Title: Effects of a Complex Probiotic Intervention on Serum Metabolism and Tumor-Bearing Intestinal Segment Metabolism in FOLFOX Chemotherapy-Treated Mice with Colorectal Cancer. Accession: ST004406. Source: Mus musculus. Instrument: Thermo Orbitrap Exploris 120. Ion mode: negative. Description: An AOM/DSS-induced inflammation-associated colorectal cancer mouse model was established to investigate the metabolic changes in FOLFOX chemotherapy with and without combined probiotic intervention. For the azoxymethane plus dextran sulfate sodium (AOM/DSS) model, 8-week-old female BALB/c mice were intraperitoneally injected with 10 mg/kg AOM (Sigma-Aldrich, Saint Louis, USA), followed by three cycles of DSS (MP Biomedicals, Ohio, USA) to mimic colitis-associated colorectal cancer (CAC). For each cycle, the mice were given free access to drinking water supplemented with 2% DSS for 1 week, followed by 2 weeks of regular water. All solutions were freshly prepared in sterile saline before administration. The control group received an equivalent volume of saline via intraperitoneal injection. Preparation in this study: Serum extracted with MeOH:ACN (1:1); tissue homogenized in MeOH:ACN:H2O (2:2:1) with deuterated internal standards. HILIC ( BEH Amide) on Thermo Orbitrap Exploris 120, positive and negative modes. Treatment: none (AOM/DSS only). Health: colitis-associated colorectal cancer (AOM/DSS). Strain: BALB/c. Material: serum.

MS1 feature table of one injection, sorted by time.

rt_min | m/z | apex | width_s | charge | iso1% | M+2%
0.06 | 330.031 | 2.4e4 | 7 | - | - | -
0.13 | 283.255 | 3.1e4 | 5 | - | - | -
0.13 | 258.957 | 2.5e4 | 6 | - | - | -
0.14 | 777.357 | 3.2e4 | 8 | - | - | -
0.14 | 164.978 | 2.5e4 | 6 | - | - | -
0.19 | 248.972 | 2.5e5 | 3 | - | - | -
0.22 | 563.279 | 1.8e6 | 4 | - | - | -
0.23 | 213.149 | 1.5e6 | 4 | - | - | -
0.23 | 351.017 | 1.2e6 | 3 | - | - | -
0.24 | 351.053 | 9.7e5 | 3 | - | - | -
0.25 | 294.004 | 1.9e6 | 3 | - | - | -
0.25 | 261.054 | 6.2e5 | 4 | - | - | -
0.26 | 249.007 | 1.4e6 | 3 | - | - | -
0.28 | 116.928 | 1.7e6 | 9 | - | - | -
0.28 | 73.029 | 9.5e5 | 10 | - | - | -
0.31 | 199.169 | 1.7e6 | 4 | - | - | -
0.32 | 776.555 | 9.9e5 | 3 | - | - | -
0.34 | 337.234 | 1.6e6 | 4 | - | - | -
0.34 | 1042.833 | 1.3e6 | 3 | - | - | -
0.34 | 431.300 | 1.3e6 | 5 | - | - | -
0.35 | 1112.821 | 1.8e6 | 3 | 1 | 81 | -
0.35 | 1084.791 | 1.7e6 | 4 | 1 | 93 | 107
0.35 | 457.279 | 9.0e5 | 4 | - | - | -
0.36 | 283.284 | 1.8e6 | 6 | - | - | -
0.36 | 599.442 | 1.6e6 | 5 | - | - | -
0.36 | 520.290 | 1.1e6 | 3 | - | - | -
0.37 | 70.312 | 1.8e6 | 5 | - | - | -
0.38 | 582.457 | 1.8e6 | 4 | - | - | -
0.39 | 507.440 | 1.6e6 | 2 | - | - | -
0.39 | 133.991 | 1.2e6 | 3 | - | - | -
0.42 | 205.034 | 1.7e6 | 2 | - | - | -
0.42 | 899.531 | 6.8e5 | 5 | - | - | -
0.42 | 283.067 | 6.0e5 | 4 | - | - | -
0.43 | 501.393 | 1.8e6 | 5 | 1 | 30 | -
0.43 | 211.133 | 7.7e5 | 6 | - | - | -
0.44 | 131.059 | 1.7e6 | 2 | - | - | -
0.44 | 503.409 | 1.3e6 | 4 | 1 | 52 | -
0.44 | 477.393 | 1.3e6 | 4 | - | - | -
0.44 | 263.164 | 1.2e6 | 3 | - | - | -
0.44 | 211.058 | 1.1e6 | 2 | - | - | -
0.44 | 449.362 | 7.5e5 | 9 | - | - | -
0.44 | 579.438 | 7.1e5 | 3 | - | - | -
0.44 | 253.180 | 6.1e5 | 3 | - | - | -
0.44 | 219.174 | 5.8e5 | 11 | - | - | -
0.44 | 915.557 | 4.3e5 | 3 | - | - | -
0.44 | 767.529 | 4.1e5 | 7 | - | - | -
0.44 | 882.550 | 3.9e5 | 7 | - | - | -
0.44 | 506.428 | 3.6e5 | 3 | - | - | -
0.44 | 471.345 | 3.4e5 | 8 | - | - | -
0.45 | 555.440 | 1.7e6 | 5 | 1 | 49 | -
0.45 | 221.081 | 1.4e6 | 2 | - | - | -
0.45 | 267.159 | 1.4e6 | 3 | - | - | -
0.45 | 183.102 | 1.3e6 | 2 | - | - | -
0.45 | 447.346 | 1.2e6 | 4 | - | - | -
0.45 | 475.378 | 1.2e6 | 6 | - | - | -
0.45 | 971.658 | 1.0e6 | 3 | 1 | 73 | -
0.45 | 815.527 | 7.8e5 | 2 | - | - | -
0.45 | 763.557 | 4.6e5 | 4 | - | - | -
0.45 | 365.267 | 3.5e5 | 7 | - | - | -
0.45 | 527.408 | 3.1e5 | 5 | - | - | -
0.45 | 379.224 | 2.8e5 | 5 | - | - | -
0.46 | 637.383 | 9.1e5 | 2 | - | - | -
0.46 | 444.311 | 7.3e5 | 2 | - | - | -
0.46 | 782.486 | 4.1e5 | 3 | - | - | -
0.46 | 419.315 | 3.8e5 | 7 | - | - | -
0.47 | 242.048 | 1.8e6 | 3 | - | - | -
0.47 | 160.842 | 1.8e6 | 3 | - | - | -
0.47 | 273.974 | 1.7e6 | 5 | - | - | -
0.47 | 180.826 | 1.6e6 | 3 | - | - | -
0.47 | 377.059 | 1.3e6 | 3 | - | - | -
0.47 | 725.555 | 1.2e6 | 3 | - | - | -
0.47 | 379.057 | 1.2e6 | 3 | - | - | -
0.47 | 162.840 | 1.1e6 | 3 | - | - | -
0.47 | 198.798 | 1.1e6 | 3 | - | - | -
0.47 | 357.154 | 9.5e5 | 5 | - | - | -
0.47 | 142.917 | 8.0e5 | 4 | - | - | -
0.47 | 140.919 | 7.4e5 | 3 | - | - | -
0.47 | 233.931 | 7.4e5 | 3 | - | - | -
0.47 | 429.300 | 6.8e5 | 3 | - | - | -
0.47 | 200.796 | 6.2e5 | 3 | - | - | -
0.47 | 303.958 | 5.2e5 | 3 | - | - | -
0.47 | 141.091 | 4.5e5 | 6 | - | - | -
0.47 | 860.478 | 4.4e5 | 5 | - | - | -
0.47 | 525.287 | 3.9e5 | 3 | - | - | -
0.47 | 763.591 | 2.6e5 | 5 | - | - | -
0.47 | 894.594 | 2.5e5 | 3 | - | - | -
0.48 | 215.164 | 1.8e6 | 7 | - | - | -
0.48 | 838.479 | 1.7e6 | 5 | 1 | 39 | -
0.48 | 866.507 | 1.7e6 | 5 | 1 | 42 | -
0.48 | 271.976 | 1.6e6 | 5 | - | - | -
0.48 | 864.508 | 1.5e6 | 5 | 1 | 55 | -
0.48 | 184.822 | 1.3e6 | 3 | - | - | -
0.48 | 836.477 | 1.3e6 | 5 | 1 | 53 | -
0.48 | 180.841 | 1.2e6 | 4 | - | - | -
0.48 | 178.843 | 1.0e6 | 5 | - | - | -
0.48 | 140.986 | 1.0e6 | 5 | - | - | -
0.48 | 174.055 | 1.0e6 | 3 | - | - | -
0.48 | 987.639 | 1.0e6 | 5 | 1 | 61 | -
0.48 | 840.492 | 9.9e5 | 5 | 1 | 50 | -
0.48 | 529.424 | 9.1e5 | 8 | 1 | 47 | -
0.48 | 959.609 | 8.7e5 | 4 | 1 | 64 | -
0.48 | 158.844 | 8.1e5 | 3 | - | - | -
0.48 | 888.508 | 7.3e5 | 5 | 1 | 55 | -
0.48 | 711.538 | 6.9e5 | 3 | - | - | -
0.48 | 284.053 | 6.9e5 | 3 | - | - | -
0.48 | 697.523 | 6.8e5 | 3 | - | - | -
0.48 | 862.479 | 6.5e5 | 5 | 1 | 47 | -
0.48 | 961.622 | 6.3e5 | 4 | 1 | 60 | -
0.48 | 224.032 | 6.0e5 | 3 | - | - | -
0.48 | 783.479 | 5.7e5 | 4 | - | - | -
0.48 | 196.800 | 5.1e5 | 3 | - | - | -
0.48 | 868.525 | 5.0e5 | 6 | - | - | -
0.48 | 305.956 | 4.9e5 | 3 | - | - | -
0.48 | 1011.639 | 4.8e5 | 6 | 1 | 58 | -
0.48 | 709.523 | 4.4e5 | 3 | - | - | -
0.48 | 240.006 | 4.0e5 | 4 | - | - | -
0.48 | 222.764 | 3.7e5 | 6 | - | - | -
0.48 | 151.947 | 3.2e5 | 7 | - | - | -
0.48 | 983.607 | 3.1e5 | 4 | 1 | 82 | -
0.48 | 241.966 | 3.0e5 | 3 | - | - | -
0.48 | 181.086 | 2.5e5 | 3 | - | - | -
0.48 | 156.045 | 1.9e5 | 3 | - | - | -
0.49 | 311.222 | 9.0e5 | 7 | - | - | -
0.49 | 890.507 | 8.0e5 | 5 | 1 | 41 | -
0.49 | 443.143 | 7.8e5 | 3 | - | - | -
0.49 | 363.216 | 6.3e5 | 3 | - | - | -
0.49 | 243.964 | 4.6e5 | 3 | - | - | -
0.49 | 886.477 | 4.1e5 | 5 | - | - | -
0.49 | 153.019 | 3.8e5 | 5 | - | - | -
0.49 | 884.479 | 3.6e5 | 5 | - | - | -
0.49 | 159.064 | 3.6e5 | 11 | - | - | -
0.49 | 229.180 | 3.5e5 | 5 | - | - | -
0.49 | 900.631 | 3.0e5 | 4 | - | - | -
0.49 | 553.289 | 2.8e5 | 3 | - | - | -
0.49 | 581.320 | 2.6e5 | 3 | - | - | -
0.50 | 871.688 | 1.4e6 | 8 | 1 | 55 | -
0.50 | 256.966 | 1.4e6 | 4 | - | - | -
0.50 | 258.963 | 1.3e6 | 5 | - | - | -
0.50 | 380.097 | 4.4e5 | 3 | - | - | -
0.50 | 197.042 | 3.9e5 | 4 | - | - | -
0.50 | 393.300 | 3.4e5 | 3 | - | - | -
0.50 | 312.253 | 2.9e5 | 3 | - | - | -
0.50 | 208.064 | 2.8e5 | 5 | - | - | -
0.52 | 761.579 | 1.9e6 | 8 | 1 | 41 | -
0.52 | 473.362 | 1.3e6 | 5 | 1 | 32 | -
0.52 | 155.001 | 1.0e6 | 10 | - | - | -
0.52 | 207.050 | 7.1e5 | 14 | - | - | -
0.52 | 125.035 | 7.0e5 | 5 | - | - | -
0.52 | 172.957 | 5.7e5 | 7 | - | - | -
0.52 | 169.849 | 4.4e5 | 6 | - | - | -
0.52 | 451.378 | 4.0e5 | 9 | - | - | -
0.52 | 215.001 | 3.7e5 | 9 | - | - | -
0.53 | 315.253 | 1.8e6 | 3 | 1 | 21 | -
0.53 | 145.036 | 6.9e5 | 3 | - | - | -
0.53 | 156.990 | 6.9e5 | 9 | - | - | -
0.53 | 496.271 | 6.3e5 | 5 | - | - | -
0.53 | 573.450 | 6.0e5 | 11 | - | - | -
0.53 | 293.086 | 5.6e5 | 7 | - | - | -
0.53 | 168.102 | 5.6e5 | 3 | - | - | -
0.53 | 769.544 | 4.0e5 | 5 | - | - | -
0.53 | 154.947 | 3.5e5 | 9 | - | - | -
0.53 | 789.610 | 3.3e5 | 5 | - | - | -
0.53 | 167.851 | 2.4e5 | 5 | - | - | -
0.53 | 197.117 | 2.4e5 | 5 | - | - | -
0.53 | 224.762 | 2.1e5 | 5 | - | - | -
0.53 | 117.928 | 1.9e5 | 4 | - | - | -
0.54 | 164.035 | 1.5e6 | 4 | - | - | -
0.54 | 333.206 | 1.1e6 | 7 | 1 | 20 | -
0.54 | 217.002 | 9.7e5 | 9 | - | - | -
0.54 | 531.299 | 7.1e5 | 5 | - | - | -
0.54 | 227.164 | 6.1e5 | 4 | - | - | -
0.54 | 367.211 | 5.1e5 | 4 | - | - | -
0.54 | 233.154 | 2.4e5 | 3 | - | - | -
0.55 | 918.618 | 1.9e6 | 2 | - | - | -
0.55 | 147.029 | 1.1e6 | 5 | - | - | -
0.55 | 856.622 | 8.8e5 | 3 | - | - | -
0.55 | 211.071 | 6.1e5 | 3 | - | - | -
0.55 | 295.154 | 5.8e5 | 5 | - | - | -
0.55 | 255.046 | 5.7e5 | 3 | - | - | -
0.55 | 209.081 | 5.6e5 | 3 | - | - | -
0.55 | 227.128 | 5.1e5 | 7 | - | - | -
0.55 | 909.673 | 4.5e5 | 3 | - | - | -
0.55 | 255.087 | 4.1e5 | 6 | - | - | -
0.55 | 912.507 | 3.6e5 | 3 | - | - | -
0.55 | 201.025 | 3.0e5 | 7 | - | - | -
0.55 | 641.088 | 2.3e5 | 5 | - | - | -
0.55 | 783.517 | 2.2e5 | 4 | - | - | -
0.56 | 895.578 | 1.7e6 | 3 | 1 | 65 | 30
0.56 | 945.613 | 7.1e5 | 7 | - | - | -
0.56 | 309.126 | 5.9e5 | 4 | - | - | -
0.56 | 96.735 | 4.5e5 | 3 | - | - | -
0.56 | 180.033 | 4.5e5 | 4 | - | - | -
0.56 | 986.629 | 3.8e5 | 3 | - | - | -
0.56 | 589.445 | 3.5e5 | 7 | - | - | -
0.57 | 96.175 | 1.8e6 | 3 | - | - | -
0.57 | 952.587 | 1.6e6 | 3 | 1 | 48 | -
0.57 | 956.620 | 1.5e6 | 3 | 1 | 41 | -
0.57 | 788.557 | 1.5e6 | 3 | 1 | 50 | -
0.57 | 96.288 | 1.4e6 | 3 | - | - | -
0.57 | 86.172 | 1.1e6 | 3 | - | - | -
0.57 | 862.556 | 1.1e6 | 3 | - | - | -
0.57 | 790.576 | 1.0e6 | 3 | - | - | -
0.57 | 86.508 | 9.1e5 | 4 | - | - | -
0.57 | 537.414 | 8.1e5 | 7 | - | - | -
0.57 | 96.399 | 7.3e5 | 3 | - | - | -
0.57 | 593.476 | 6.4e5 | 9 | - | - | -
0.57 | 982.640 | 6.4e5 | 4 | - | - | -
0.57 | 967.597 | 6.0e5 | 3 | - | - | -
0.57 | 89.399 | 5.8e5 | 4 | - | - | -
0.57 | 523.252 | 5.6e5 | 3 | - | - | -
0.57 | 267.071 | 5.5e5 | 17 | - | - | -
0.57 | 545.259 | 5.1e5 | 3 | - | - | -
0.57 | 365.180 | 5.1e5 | 3 | - | - | -
0.57 | 431.190 | 5.0e5 | 4 | - | - | -
0.57 | 86.620 | 4.7e5 | 3 | - | - | -
0.57 | 980.621 | 4.7e5 | 3 | - | - | -
0.57 | 563.429 | 4.5e5 | 4 | - | - | -
0.57 | 423.346 | 3.4e5 | 5 | - | - | -
0.57 | 971.627 | 3.4e5 | 7 | - | - | -
0.58 | 838.556 | 1.8e6 | 3 | 1 | 48 | -
0.58 | 924.556 | 1.7e6 | 3 | 1 | 55 | -
0.58 | 83.394 | 1.7e6 | 3 | - | - | -
0.58 | 764.556 | 1.3e6 | 3 | 1 | 44 | -
0.58 | 834.633 | 1.2e6 | 4 | 1 | 38 | -
0.58 | 770.510 | 1.1e6 | 3 | 1 | 67 | -
0.58 | 86.284 | 1.0e6 | 4 | - | - | -
0.58 | 83.057 | 9.8e5 | 3 | - | - | -
0.58 | 579.497 | 9.4e5 | 5 | 1 | 34 | -
0.58 | 958.639 | 9.4e5 | 7 | - | - | -
0.58 | 954.604 | 8.6e5 | 8 | 1 | 72 | -
0.58 | 83.505 | 8.3e5 | 3 | - | - | -
0.58 | 353.232 | 7.7e5 | 3 | - | - | -
0.58 | 943.598 | 6.1e5 | 5 | - | - | -
0.58 | 86.396 | 5.6e5 | 3 | - | - | -
0.58 | 194.048 | 4.6e5 | 6 | - | - | -
0.58 | 605.404 | 4.0e5 | 3 | - | - | -
0.58 | 592.464 | 3.7e5 | 7 | - | - | -
0.58 | 941.582 | 3.4e5 | 3 | - | - | -
0.58 | 242.175 | 2.7e5 | 3 | - | - | -
0.58 | 574.454 | 2.6e5 | 5 | - | - | -
0.58 | 239.058 | 2.4e5 | 3 | - | - | -
0.58 | 160.040 | 2.2e5 | 6 | - | - | -
0.59 | 93.621 | 1.7e6 | 4 | - | - | -
0.59 | 575.466 | 1.7e6 | 9 | 1 | 38 | -
0.59 | 535.398 | 1.5e6 | 3 | 1 | 26 | -
0.59 | 80.279 | 1.4e6 | 3 | - | - | -
0.59 | 930.602 | 1.3e6 | 6 | - | - | -
0.59 | 954.600 | 1.2e6 | 3 | 1 | 54 | -
0.59 | 732.493 | 1.0e6 | 4 | 1 | 35 | -
0.59 | 926.568 | 1.0e6 | 4 | 1 | 61 | -
0.59 | 788.518 | 8.8e5 | 5 | - | - | -
0.59 | 93.733 | 8.6e5 | 3 | - | - | -
0.59 | 83.170 | 8.2e5 | 3 | - | - | -
0.59 | 80.391 | 7.3e5 | 3 | - | - | -
0.59 | 86.732 | 6.2e5 | 5 | - | - | -
0.59 | 547.435 | 5.7e5 | 9 | - | - | -
0.59 | 744.494 | 5.3e5 | 3 | - | - | -
0.59 | 939.566 | 5.0e5 | 3 | 1 | 49 | -
0.59 | 336.147 | 4.7e5 | 5 | - | - | -
0.59 | 83.281 | 3.8e5 | 3 | - | - | -
0.59 | 529.329 | 3.7e5 | 3 | - | - | -
0.59 | 86.844 | 3.4e5 | 3 | - | - | -
0.59 | 173.118 | 2.2e5 | 4 | - | - | -
0.60 | 301.103 | 1.6e6 | 3 | - | - | -
0.60 | 720.494 | 1.1e6 | 5 | - | - | -
0.60 | 766.572 | 7.5e5 | 5 | 1 | 73 | -
0.60 | 734.509 | 7.3e5 | 5 | 1 | 43 | -
0.60 | 83.618 | 6.3e5 | 4 | - | - | -
0.60 | 327.107 | 6.2e5 | 8 | - | - | -
0.60 | 551.466 | 5.6e5 | 7 | - | - | -
0.60 | 801.570 | 5.4e5 | 4 | - | - | -
0.60 | 708.494 | 5.3e5 | 5 | - | - | -
0.60 | 421.330 | 4.9e5 | 10 | - | - | -
0.60 | 254.175 | 4.5e5 | 7 | - | - | -
0.60 | 83.729 | 3.5e5 | 3 | - | - | -
0.60 | 145.086 | 2.8e5 | 4 | - | - | -
0.61 | 91.066 | 1.4e6 | 5 | - | - | -
0.61 | 343.102 | 8.3e5 | 3 | - | - | -
0.61 | 201.112 | 6.2e5 | 9 | - | - | -
0.61 | 465.356 | 5.0e5 | 9 | - | - | -
0.61 | 262.144 | 2.9e5 | 4 | - | - | -
0.63 | 501.299 | 1.9e6 | 4 | 1 | 26 | -
0.63 | 519.403 | 1.4e6 | 9 | 1 | 44 | -
0.63 | 799.557 | 9.8e5 | 5 | - | - | -
0.63 | 145.050 | 9.7e5 | 6 | - | - | -
0.63 | 240.159 | 8.6e5 | 7 | - | - | -
0.63 | 147.011 | 8.3e5 | 12 | - | - | -
0.63 | 829.580 | 4.1e5 | 5 | - | - | -
0.64 | 906.605 | 1.8e6 | 3 | 1 | 62 | -
0.64 | 784.619 | 1.7e6 | 3 | 1 | 33 | -
0.64 | 339.107 | 1.6e6 | 5 | - | - | -
0.64 | 142.060 | 1.4e6 | 4 | - | - | -
0.64 | 166.050 | 9.9e5 | 4 | - | - | -
0.64 | 904.588 | 9.3e5 | 5 | 1 | 48 | -
0.64 | 266.139 | 9.2e5 | 5 | - | - | -
0.64 | 73.029 | 8.8e5 | 21 | - | - | -
0.64 | 770.564 | 8.7e5 | 7 | 1 | 60 | -
0.64 | 239.128 | 8.1e5 | 5 | - | - | -
0.64 | 80.951 | 7.9e5 | 3 | - | - | -
0.64 | 714.541 | 7.5e5 | 3 | - | - | -
0.64 | 876.554 | 7.5e5 | 4 | - | - | -
0.64 | 712.526 | 7.4e5 | 4 | - | - | -
0.64 | 959.638 | 6.1e5 | 5 | - | - | -
0.64 | 86.024 | 4.6e5 | 7 | - | - | -
0.64 | 973.645 | 4.4e5 | 4 | - | - | -
0.64 | 449.237 | 4.3e5 | 5 | - | - | -
0.64 | 367.211 | 4.0e5 | 5 | - | - | -
0.64 | 140.986 | 4.0e5 | 11 | - | - | -
0.64 | 944.588 | 3.9e5 | 5 | - | - | -
0.64 | 694.479 | 3.6e5 | 3 | - | - | -
0.64 | 88.175 | 2.8e5 | 3 | - | - | -
0.65 | 507.222 | 1.8e6 | 5 | 1 | 26 | -
0.65 | 284.266 | 1.7e6 | 7 | - | - | -
0.65 | 285.206 | 1.5e6 | 3 | - | - | -
0.65 | 161.998 | 1.5e6 | 4 | - | - | -
0.65 | 252.159 | 1.4e6 | 5 | - | - | -
0.65 | 75.008 | 1.3e6 | 7 | - | - | -
0.65 | 335.221 | 1.2e6 | 3 | - | - | -
0.65 | 457.330 | 9.9e5 | 3 | 1 | 29 | -
0.65 | 228.160 | 8.4e5 | 6 | - | - | -
0.65 | 359.185 | 8.4e5 | 5 | - | - | -
0.65 | 938.608 | 8.0e5 | 5 | - | - | -
0.65 | 795.545 | 7.9e5 | 6 | 1 | 57 | -
0.65 | 175.024 | 7.5e5 | 9 | - | - | -
0.65 | 491.372 | 7.4e5 | 5 | - | - | -
0.65 | 199.133 | 7.4e5 | 3 | - | - | -
0.65 | 241.071 | 7.1e5 | 9 | - | - | -
0.65 | 860.562 | 6.9e5 | 3 | - | - | -
0.65 | 287.007 | 6.9e5 | 4 | - | - | -
0.65 | 389.268 | 6.8e5 | 4 | - | - | -
0.65 | 183.102 | 6.8e5 | 3 | - | - | -
0.65 | 88.064 | 6.7e5 | 4 | - | - | -
0.65 | 281.174 | 6.2e5 | 7 | - | - | -
0.65 | 916.565 | 5.9e5 | 7 | - | - | -
0.65 | 136.040 | 4.7e5 | 3 | - | - | -
0.65 | 880.589 | 4.4e5 | 3 | - | - | -
0.65 | 859.531 | 4.3e5 | 21 | - | - | -
0.65 | 153.019 | 4.2e5 | 5 | - | - | -
0.65 | 932.617 | 3.9e5 | 5 | - | - | -
0.65 | 250.144 | 3.9e5 | 11 | - | - | -
0.65 | 417.299 | 2.7e5 | 5 | - | - | -
0.65 | 309.206 | 2.7e5 | 4 | - | - | -
0.66 | 99.008 | 1.9e6 | 9 | - | - | -
0.66 | 201.149 | 1.4e6 | 4 | - | - | -
0.66 | 283.190 | 1.3e6 | 4 | - | - | -
0.66 | 521.419 | 1.1e6 | 9 | 1 | 38 | -
0.66 | 287.221 | 1.1e6 | 4 | - | - | -
0.66 | 349.237 | 1.1e6 | 5 | 1 | 25 | -
0.66 | 101.060 | 1.1e6 | 4 | - | - | -
0.66 | 349.149 | 1.0e6 | 4 | - | - | -
0.66 | 147.044 | 9.6e5 | 4 | - | - | -
0.66 | 635.377 | 8.1e5 | 3 | - | - | -
0.66 | 107.050 | 7.7e5 | 5 | - | - | -
0.66 | 549.450 | 5.8e5 | 8 | - | - | -
0.66 | 329.232 | 5.7e5 | 5 | - | - | -
0.66 | 269.175 | 5.1e5 | 5 | - | - | -
0.66 | 119.016 | 4.9e5 | 9 | - | - | -
0.66 | 517.388 | 4.8e5 | 7 | - | - | -
0.66 | 493.388 | 4.8e5 | 8 | - | - | -
0.66 | 299.221 | 4.5e5 | 4 | - | - | -
0.66 | 447.167 | 4.3e5 | 3 | - | - | -
0.66 | 461.327 | 4.2e5 | 9 | - | - | -
0.66 | 325.183 | 4.2e5 | 33 | - | - | -
0.66 | 471.346 | 4.1e5 | 5 | - | - | -
0.66 | 146.045 | 4.1e5 | 13 | - | - | -
0.66 | 567.315 | 4.0e5 | 5 | - | - | -
0.66 | 855.500 | 4.0e5 | 7 | - | - | -
0.66 | 254.219 | 3.7e5 | 7 | - | - | -
0.66 | 224.128 | 3.6e5 | 5 | - | - | -
0.66 | 461.237 | 3.6e5 | 10 | - | - | -
0.66 | 349.200 | 3.6e5 | 5 | - | - | -
0.66 | 545.419 | 3.4e5 | 7 | - | - | -
0.66 | 311.167 | 3.4e5 | 33 | - | - | -
0.66 | 557.286 | 3.3e5 | 5 | - | - | -
0.66 | 419.315 | 3.3e5 | 6 | - | - | -
0.66 | 393.299 | 3.2e5 | 7 | - | - | -
0.66 | 154.947 | 3.2e5 | 13 | - | - | -
0.66 | 215.001 | 2.8e5 | 11 | - | - | -
0.66 | 365.267 | 2.6e5 | 9 | - | - | -
0.66 | 467.372 | 2.5e5 | 11 | - | - | -
0.66 | 157.123 | 2.3e5 | 6 | - | - | -
0.67 | 461.310 | 1.8e6 | 7 | 1 | 26 | -
0.67 | 119.034 | 1.7e6 | 11 | - | - | -
0.67 | 994.620 | 1.1e6 | 3 | 1 | 50 | -
0.67 | 962.630 | 1.1e6 | 6 | 1 | 63 | 53
0.67 | 914.549 | 1.1e6 | 6 | 1 | 53 | -
0.67 | 157.086 | 1.0e6 | 7 | - | - | -
0.67 | 900.593 | 8.1e5 | 5 | - | - | -
0.67 | 481.279 | 7.6e5 | 7 | - | - | -
0.67 | 505.279 | 7.3e5 | 8 | - | - | -
0.67 | 910.598 | 6.6e5 | 3 | - | - | -
0.67 | 281.050 | 6.6e5 | 7 | - | - | -
0.67 | 996.633 | 6.2e5 | 3 | - | - | -
0.67 | 161.045 | 6.2e5 | 27 | - | - | -
0.67 | 888.594 | 4.8e5 | 5 | - | - | -
0.67 | 83.013 | 4.7e5 | 7 | - | - | -
0.67 | 496.271 | 4.5e5 | 7 | - | - | -
0.67 | 214.144 | 4.4e5 | 6 | - | - | -
0.67 | 523.434 | 4.3e5 | 8 | - | - | -
0.67 | 363.072 | 4.0e5 | 7 | - | - | -
